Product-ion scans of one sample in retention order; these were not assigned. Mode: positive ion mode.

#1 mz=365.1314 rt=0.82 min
+++ (> 30 %): [365.136]
++ (5–30 %): [101.133 206.926 251.242 288.779 299.135 317.212 325.055 341.790 360.942 361.007]

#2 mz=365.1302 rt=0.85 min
+++ (> 30 %): [139.011 184.028 226.946 233.083 297.053 307.098 318.965 331.234 347.046]

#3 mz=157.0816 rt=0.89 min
+++ (> 30 %): [157.082]
++ (5–30 %): [97.997 139.071 148.980 149.010]

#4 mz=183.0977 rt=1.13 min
+++ (> 30 %): [141.959 150.051 183.098]
++ (5–30 %): [97.968 142.962 157.972 159.970 164.998 165.049 166.957]

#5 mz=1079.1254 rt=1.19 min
+++ (> 30 %): [157.083 741.864]
++ (5–30 %): [158.082 516.671 536.898 544.851 752.942 763.982 796.886 907.803 948.470 989.032 1011.999 1020.437]

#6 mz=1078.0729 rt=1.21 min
+++ (> 30 %): [157.085 323.145 425.066]
++ (5–30 %): [452.869 460.760 472.130 583.912 810.785 990.874 1010.974]
+ (≤ 5 %): [739.854]

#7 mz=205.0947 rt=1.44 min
+++ (> 30 %): [118.069 142.062 143.078 147.950 169.013 170.060 182.089 184.985 188.069 189.074]
++ (5–30 %): [186.838 187.775 203.084]

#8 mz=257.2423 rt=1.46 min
+++ (> 30 %): [88.989 127.147 128.963 215.198 238.083 240.920]

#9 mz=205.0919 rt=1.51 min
+++ (> 30 %): [188.072]
++ (5–30 %): [125.983 132.081 133.074 144.080 145.068 169.080 170.059 172.036 180.128 181.865 183.073 195.047 205.094]

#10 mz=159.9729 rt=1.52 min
+++ (> 30 %): [97.971 141.098 141.957]
++ (5–30 %): [106.991 113.957 143.104 153.114]

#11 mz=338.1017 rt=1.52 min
+++ (> 30 %): [104.957 155.133 157.080 208.104 216.268 261.120 290.173 335.256]
++ (5–30 %): [309.215]

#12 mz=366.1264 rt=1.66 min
+++ (> 30 %): [149.849 183.099 192.832 195.122 203.172 288.075 307.003 333.025 342.915 360.805 364.307 366.129]
++ (5–30 %): [276.012 343.919]

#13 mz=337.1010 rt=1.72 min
+++ (> 30 %): [337.102]
++ (5–30 %): [131.959 136.088 177.947 181.045 219.131 249.067 277.018 278.913 295.193 298.041 298.911 331.223 335.220]

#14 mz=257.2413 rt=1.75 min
+++ (> 30 %): [128.976 165.894 186.925 187.173 201.055 236.940 238.062 239.116 241.177]
++ (5–30 %): [253.766]

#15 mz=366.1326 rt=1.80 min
+++ (> 30 %): [283.071 288.985 307.042 323.231 348.219 364.099]
++ (5–30 %): [174.788]

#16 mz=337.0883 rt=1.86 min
+++ (> 30 %): [151.148 179.077 246.982 272.095 275.160 276.214 282.786 284.046 290.147 294.045 314.223 332.961 335.016]
++ (5–30 %): [317.367]

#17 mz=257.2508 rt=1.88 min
+++ (> 30 %): [103.069 187.165 191.021 191.172 199.107 199.953 211.981 217.021 231.054 237.221 255.226]

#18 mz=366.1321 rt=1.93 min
+++ (> 30 %): [105.063 197.023 243.094 260.844 289.886 301.035 318.198 322.022 327.237]

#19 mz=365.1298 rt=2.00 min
+++ (> 30 %): [365.133]
++ (5–30 %): [153.117 207.060 253.166 281.291 295.195 300.868 303.058 306.989 315.844 337.329 341.233 363.168 363.255]

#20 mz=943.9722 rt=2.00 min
+++ (> 30 %): [128.994 164.921 706.811 943.980]
++ (5–30 %): [250.264 368.807 565.020 646.969 756.337 818.874 833.388]

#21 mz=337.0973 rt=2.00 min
+++ (> 30 %): [225.117 265.811 335.223]

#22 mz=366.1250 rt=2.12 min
+++ (> 30 %): [127.042 150.129 150.173 243.134 246.863 249.890 263.083 271.120 275.028 283.010 292.320 361.033 362.286 363.252]

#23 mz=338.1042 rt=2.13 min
+++ (> 30 %): [120.095 253.015 272.157 296.031 299.173 300.282 321.976 336.175 338.108]
++ (5–30 %): [230.250]

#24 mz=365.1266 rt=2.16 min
+++ (> 30 %): [140.856 165.994 169.011 217.928 222.960 229.137 243.100 250.151 273.116 277.903 293.812 341.226 346.901 360.242]

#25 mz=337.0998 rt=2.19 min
+++ (> 30 %): [154.124 168.073 174.872 192.872 208.021 217.080 237.151 252.022 258.256 272.907 285.709 303.253 317.066 335.222]

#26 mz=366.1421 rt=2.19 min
+++ (> 30 %): [253.155 342.976 366.142]
++ (5–30 %): [191.060 231.030 343.127 362.051 363.746]

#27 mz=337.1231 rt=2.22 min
+++ (> 30 %): [151.004 163.112 184.012 197.029 199.004 215.140 223.094 225.010 225.109 230.843 251.145 279.200 321.316 335.162]

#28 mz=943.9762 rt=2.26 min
+++ (> 30 %): [634.878 943.979]
++ (5–30 %): [267.121 554.806 617.125 683.909 782.558 924.583]
+ (≤ 5 %): [305.350]

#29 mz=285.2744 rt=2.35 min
+++ (> 30 %): [109.104 111.124 146.843 148.998 175.199 189.029 202.962 205.132 216.037 229.220 263.003 265.254 281.002 283.149]

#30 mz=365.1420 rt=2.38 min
+++ (> 30 %): [88.095 266.113 266.919 307.014 307.286 363.169 363.207 363.324]

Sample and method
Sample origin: Homo sapiens
MS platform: maXis
Extract: ethanol-water (1:1)
Material: skin swab
Method: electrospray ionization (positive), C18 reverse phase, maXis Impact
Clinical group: healthy
Data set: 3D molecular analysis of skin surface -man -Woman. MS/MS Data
